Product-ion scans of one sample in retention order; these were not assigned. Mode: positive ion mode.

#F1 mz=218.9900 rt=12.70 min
(120.081,117);
(154.942,184);
(172.953,999);
(190.964,611);
(195.968,59)

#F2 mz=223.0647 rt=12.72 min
(66.012,176);
(89.878,177);
(149.023,460);
(159.100,215);
(199.997,448);
(207.034,270);
(223.064,999)

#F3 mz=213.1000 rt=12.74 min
(93.957,22);
(135.044,354);
(185.071,99);
(195.092,999);
(213.103,596)

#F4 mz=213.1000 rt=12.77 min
(88.077,30);
(103.023,21);
(105.034,28);
(135.044,333);
(185.072,114);
(195.092,999);
(213.103,561)

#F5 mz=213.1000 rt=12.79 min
(135.044,239);
(185.071,37);
(195.092,999);
(213.103,625)

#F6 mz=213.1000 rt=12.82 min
(88.077,22);
(135.044,265);
(185.071,100);
(195.092,999);
(213.103,539)

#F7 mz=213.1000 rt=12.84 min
(88.077,33);
(135.044,203);
(185.071,23);
(195.092,999);
(213.103,569)

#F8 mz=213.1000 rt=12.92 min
(88.076,30);
(135.044,184);
(185.072,24);
(195.092,999);
(213.103,617)

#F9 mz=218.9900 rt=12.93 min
(70.031,53);
(78.924,59);
(81.988,52);
(96.023,54);
(108.881,59);
(120.082,356);
(152.107,60);
(154.942,261);
(172.953,999);
(190.965,591);
(192.107,59);
(194.140,64);
(195.967,61)

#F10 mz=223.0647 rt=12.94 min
(127.014,184);
(149.024,999);
(176.982,189);
(177.055,220);
(199.997,393);
(223.064,758)

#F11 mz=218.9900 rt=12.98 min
(66.044,50);
(79.932,56);
(120.081,109);
(154.942,250);
(172.953,999);
(190.964,488);
(196.155,54)

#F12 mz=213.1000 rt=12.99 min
(135.044,202);
(185.071,33);
(195.092,999);
(213.103,589)

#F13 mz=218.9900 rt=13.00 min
(141.983,64);
(154.942,252);
(172.953,999);
(190.964,688)

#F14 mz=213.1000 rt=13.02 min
(135.044,206);
(195.092,999);
(213.103,582)

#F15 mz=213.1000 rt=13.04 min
(135.044,174);
(195.092,999);
(213.103,621)

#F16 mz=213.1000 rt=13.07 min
(88.077,23);
(135.044,195);
(185.071,23);
(195.092,999);
(213.103,565)

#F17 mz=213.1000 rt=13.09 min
(105.868,20);
(135.044,227);
(195.092,999);
(213.103,454)

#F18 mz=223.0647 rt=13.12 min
(58.979,189);
(179.070,199);
(181.120,174);
(199.997,297);
(223.064,999)

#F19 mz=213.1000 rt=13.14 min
(84.030,24);
(88.076,24);
(135.044,257);
(195.092,999);
(213.103,622)

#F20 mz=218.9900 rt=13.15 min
(70.981,52);
(96.091,47);
(136.931,62);
(154.942,222);
(172.953,999);
(190.964,431)

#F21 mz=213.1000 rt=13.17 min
(88.076,22);
(135.044,231);
(195.092,999);
(213.103,594)

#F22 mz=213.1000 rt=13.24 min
(72.996,23);
(87.865,22);
(135.044,294);
(161.136,22);
(195.092,999);
(213.103,616)

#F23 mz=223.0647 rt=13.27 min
(87.946,181);
(149.023,369);
(168.902,207);
(176.980,270);
(193.997,194);
(199.996,438);
(223.064,999)

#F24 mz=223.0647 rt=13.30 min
(70.917,195);
(149.024,999);
(199.997,444);
(223.064,441)

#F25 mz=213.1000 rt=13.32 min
(85.066,29);
(121.102,37);
(130.057,36);
(135.044,510);
(139.824,32);
(195.092,999);
(213.104,490)

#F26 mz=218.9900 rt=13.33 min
(55.057,49);
(72.015,60);
(154.941,137);
(172.953,999);
(190.964,631);
(195.968,98)

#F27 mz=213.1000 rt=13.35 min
(88.076,59);
(135.044,545);
(195.092,999)

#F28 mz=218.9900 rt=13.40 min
(85.086,66);
(127.849,70);
(136.931,58);
(154.942,229);
(172.953,999);
(190.964,668)

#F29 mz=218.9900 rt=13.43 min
(128.129,56);
(153.174,59);
(154.942,289);
(172.953,999);
(190.964,650);
(195.969,62)

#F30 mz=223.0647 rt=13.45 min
(68.961,240);
(92.879,232);
(117.942,257);
(149.024,502);
(176.981,286);
(199.998,440);
(203.879,232);
(206.151,260);
(207.034,343);
(223.064,999)

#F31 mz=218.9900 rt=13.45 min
(52.082,37);
(70.022,42);
(95.009,52);
(154.942,104);
(154.957,44);
(172.953,999);
(190.964,491);
(195.943,64)

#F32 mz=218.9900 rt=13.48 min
(97.006,55);
(153.824,62);
(154.941,145);
(172.953,999);
(190.963,402)

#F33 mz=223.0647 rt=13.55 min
(50.911,197);
(132.851,192);
(149.024,912);
(160.831,223);
(194.081,207);
(199.997,408);
(223.064,999)

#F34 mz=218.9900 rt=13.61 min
(70.097,46);
(77.980,55);
(80.933,56);
(154.942,309);
(172.953,999);
(190.965,535)

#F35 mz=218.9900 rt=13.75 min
(57.987,47);
(58.895,46);
(154.943,298);
(172.953,999);
(190.964,483);
(195.944,58)

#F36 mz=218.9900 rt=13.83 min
(87.888,55);
(100.875,46);
(116.850,46);
(154.942,100);
(172.953,999);
(186.013,48);
(190.964,468);
(193.809,59)

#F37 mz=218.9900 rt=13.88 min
(56.889,49);
(68.903,67);
(85.939,59);
(154.942,396);
(172.953,999);
(190.965,493);
(200.843,64)

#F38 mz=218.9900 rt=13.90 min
(154.942,283);
(172.953,999);
(190.965,598)

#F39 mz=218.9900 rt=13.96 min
(70.996,38);
(86.875,45);
(111.069,46);
(136.931,60);
(154.942,252);
(172.953,999);
(190.964,413)

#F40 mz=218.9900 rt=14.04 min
(90.050,47);
(154.942,203);
(155.092,48);
(172.953,999);
(190.964,367)

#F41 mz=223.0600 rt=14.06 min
(73.029,294);
(149.024,999);
(177.055,369);
(199.997,518);
(207.032,323);
(223.064,521)

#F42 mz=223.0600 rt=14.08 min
(65.994,390);
(82.029,410);
(149.024,775);
(172.817,478);
(174.985,567);
(176.981,503);
(199.997,999)

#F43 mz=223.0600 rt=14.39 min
(62.991,579);
(132.975,605);
(149.023,883);
(176.932,550);
(195.067,587);
(199.997,999)

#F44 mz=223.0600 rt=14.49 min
(85.929,182);
(149.024,999);
(184.186,202);
(199.996,848)

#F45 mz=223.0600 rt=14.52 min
(149.024,999);
(176.980,381);
(199.996,308)

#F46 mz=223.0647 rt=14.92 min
(149.022,230);
(199.997,345);
(207.032,272);
(223.064,999)

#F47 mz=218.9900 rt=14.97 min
(64.003,47);
(68.068,39);
(95.050,45);
(134.855,46);
(154.942,211);
(172.953,999);
(185.010,53);
(190.964,400)

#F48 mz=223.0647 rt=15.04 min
(56.087,168);
(149.024,999);
(176.981,365);
(199.997,410);
(223.065,782)

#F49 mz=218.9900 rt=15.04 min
(66.975,42);
(99.083,49);
(154.942,281);
(172.953,999);
(190.964,521)

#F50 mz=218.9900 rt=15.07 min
(92.079,47);
(154.942,284);
(172.953,999);
(190.964,557)

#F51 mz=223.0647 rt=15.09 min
(50.052,193);
(111.961,230);
(149.025,261);
(171.169,266);
(176.982,434);
(199.998,474);
(223.065,999)

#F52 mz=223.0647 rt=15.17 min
(55.008,205);
(145.015,232);
(176.946,343);
(176.981,307);
(199.996,411);
(207.033,236);
(223.065,999)

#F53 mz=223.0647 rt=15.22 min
(64.978,191);
(149.024,999);
(170.948,320);
(176.982,362);
(199.997,900);
(210.967,249);
(223.063,461)

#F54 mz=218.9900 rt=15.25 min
(52.982,48);
(136.932,70);
(154.942,270);
(172.953,999);
(190.965,503)

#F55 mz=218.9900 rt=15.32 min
(96.945,62);
(154.942,293);
(169.860,54);
(172.953,999);
(190.963,596)

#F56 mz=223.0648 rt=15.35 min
(119.146,200);
(149.024,402);
(199.998,628);
(223.064,999)

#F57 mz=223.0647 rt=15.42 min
(55.063,168);
(133.106,178);
(149.024,999);
(176.982,231);
(199.997,220);
(223.063,825)

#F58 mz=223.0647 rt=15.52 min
(90.105,199);
(149.024,999);
(176.981,267);
(199.996,330);
(223.065,444)

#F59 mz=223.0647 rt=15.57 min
(53.056,211);
(59.886,226);
(120.882,240);
(149.023,388);
(150.062,275);
(167.847,288);
(199.997,999);
(223.064,300)

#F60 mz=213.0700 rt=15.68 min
(52.047,25);
(100.021,27);
(135.044,309);
(166.203,31);
(185.071,397);
(213.066,999)

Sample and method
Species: Streptomyces coelicolor
Mass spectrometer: Diones UltiMate 3000
Preparation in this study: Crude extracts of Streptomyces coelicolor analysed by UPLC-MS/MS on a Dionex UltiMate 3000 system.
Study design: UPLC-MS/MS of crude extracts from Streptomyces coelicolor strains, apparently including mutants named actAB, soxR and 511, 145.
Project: Streptomyces data August 2019
MassIVE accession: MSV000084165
